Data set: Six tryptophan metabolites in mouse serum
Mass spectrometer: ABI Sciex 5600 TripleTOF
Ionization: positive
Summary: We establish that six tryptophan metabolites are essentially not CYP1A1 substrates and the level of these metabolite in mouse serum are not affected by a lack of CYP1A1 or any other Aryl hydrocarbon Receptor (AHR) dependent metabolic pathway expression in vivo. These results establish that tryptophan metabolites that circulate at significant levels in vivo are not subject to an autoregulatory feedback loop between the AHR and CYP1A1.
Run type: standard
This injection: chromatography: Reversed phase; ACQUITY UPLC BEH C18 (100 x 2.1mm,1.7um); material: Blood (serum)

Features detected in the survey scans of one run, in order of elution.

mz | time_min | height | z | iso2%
128.9679 | 5.27 | 1.3e2 | - | -
119.0872 | 5.27 | 1.3e2 | - | -
193.9246 | 5.27 | 1.1e2 | - | -
338.2230 | 5.27 | 1.0e2 | - | -
190.9335 | 5.31 | 4.3e2 | - | -
227.0893 | 5.31 | 3.2e2 | - | -
239.0889 | 5.31 | 2.6e2 | - | -
371.2033 | 5.31 | 2.6e2 | - | -
172.9566 | 5.31 | 2.2e2 | - | -
285.0976 | 5.31 | 1.5e2 | - | -
234.9454 | 5.31 | 1.2e2 | - | -
253.8358 | 5.31 | 1.1e2 | - | -
165.0914 | 5.31 | 1.0e2 | - | -
125.0948 | 5.31 | 8.9e1 | - | -
141.0902 | 5.31 | 6.7e1 | - | -
94.9656 | 5.31 | 6.6e1 | - | -
54.4974 | 5.31 | 6.3e1 | - | -
235.1695 | 5.35 | 6.2e1 | - | -
349.1842 | 5.39 | 9.2e2 | - | -
115.0746 | 5.39 | 3.7e2 | - | -
289.1259 | 5.39 | 1.6e2 | - | -
299.1120 | 5.39 | 6.2e1 | - | -
363.1632 | 5.43 | 2.3e2 | - | -
374.2244 | 5.43 | 1.1e2 | - | -
288.9237 | 5.43 | 7.8e1 | - | -
178.1218 | 5.43 | 6.1e1 | - | -
109.1002 | 5.43 | 6.0e1 | - | -
297.1309 | 5.43 | 5.9e1 | - | -
141.9364 | 5.43 | 5.0e1 | - | -
299.1458 | 5.47 | 3.2e2 | - | -
373.0964 | 5.47 | 2.6e2 | - | -
207.1007 | 5.47 | 2.1e2 | - | -
151.0360 | 5.47 | 2.1e2 | - | -
225.0752 | 5.47 | 2.0e2 | - | -
327.1795 | 5.47 | 2.0e2 | - | -
160.9591 | 5.47 | 1.6e2 | - | -
355.1091 | 5.47 | 1.6e2 | - | -
505.3349 | 5.47 | 1.4e2 | - | -
241.2536 | 5.47 | 1.3e2 | - | -
371.3178 | 5.47 | 1.3e2 | - | -
82.0124 | 5.47 | 1.3e2 | - | -
167.9160 | 5.47 | 9.6e1 | - | -
225.9136 | 5.47 | 8.3e1 | - | -
237.8601 | 5.47 | 7.6e1 | - | -
396.2630 | 5.47 | 7.3e1 | - | -
327.1412 | 5.47 | 6.7e1 | - | -
315.8443 | 5.47 | 6.5e1 | - | -
52.0056 | 5.47 | 6.5e1 | - | -
138.9749 | 5.51 | 7.9e1 | - | -
197.1161 | 5.51 | 6.1e1 | - | -
330.1949 | 5.51 | 5.7e1 | - | -
184.9251 | 5.59 | 6.9e1 | - | -
183.9271 | 5.59 | 5.9e1 | - | -
193.1215 | 5.59 | 5.3e1 | - | -
300.1523 | 5.59 | 5.0e1 | - | -
336.1305 | 5.62 | 1.7e2 | - | -
385.2210 | 5.62 | 1.3e2 | - | -
209.1151 | 5.62 | 1.2e2 | - | -
216.1285 | 5.62 | 1.1e2 | - | -
184.9603 | 5.62 | 1.0e2 | - | -
352.2376 | 5.62 | 7.9e1 | - | -
315.1433 | 5.62 | 7.4e1 | - | -
296.8587 | 5.62 | 6.9e1 | - | -
247.8926 | 5.62 | 6.6e1 | - | -
150.1278 | 5.62 | 6.5e1 | - | -
155.0027 | 5.62 | 6.4e1 | - | -
262.9139 | 5.62 | 5.9e1 | - | -
262.8590 | 5.66 | 2.5e2 | - | -
327.0774 | 5.66 | 2.5e2 | - | -
171.0995 | 5.66 | 2.2e2 | - | -
341.0931 | 5.66 | 2.2e2 | - | -
307.0862 | 5.66 | 2.0e2 | - | -
271.1156 | 5.66 | 1.9e2 | - | -
53.8439 | 5.66 | 1.9e2 | - | -
87.9233 | 5.66 | 1.8e2 | - | -
80.9467 | 5.66 | 1.2e2 | - | -
119.0863 | 5.66 | 1.1e2 | - | -
257.0991 | 5.66 | 1.0e2 | - | -
135.9256 | 5.66 | 9.1e1 | - | -
195.1237 | 5.66 | 9.1e1 | - | -
186.9228 | 5.66 | 5.3e1 | - | -
141.0696 | 5.70 | 5.3e1 | - | -
414.2695 | 5.74 | 1.1e2 | - | -
445.1204 | 5.74 | 9.6e1 | - | -
167.0694 | 5.74 | 6.4e1 | - | -
310.2280 | 5.78 | 6.6e1 | - | -
230.8896 | 5.78 | 6.2e1 | - | -
393.2097 | 5.82 | 8.6e2 | - | -
373.0960 | 5.82 | 1.8e2 | - | -
221.1527 | 5.82 | 1.1e2 | - | -
249.1108 | 5.82 | 7.2e1 | - | -
191.0675 | 5.82 | 6.3e1 | - | -
155.1062 | 5.82 | 5.0e1 | - | -
157.9671 | 5.82 | 4.8e1 | - | -
214.9148 | 5.82 | 4.7e1 | - | -
393.2963 | 5.86 | 5.1e2 | - | -
211.0934 | 5.86 | 3.1e2 | - | -
171.9921 | 5.86 | 2.7e2 | - | -
172.9768 | 5.86 | 2.6e2 | - | -
124.0861 | 5.86 | 2.5e2 | - | -
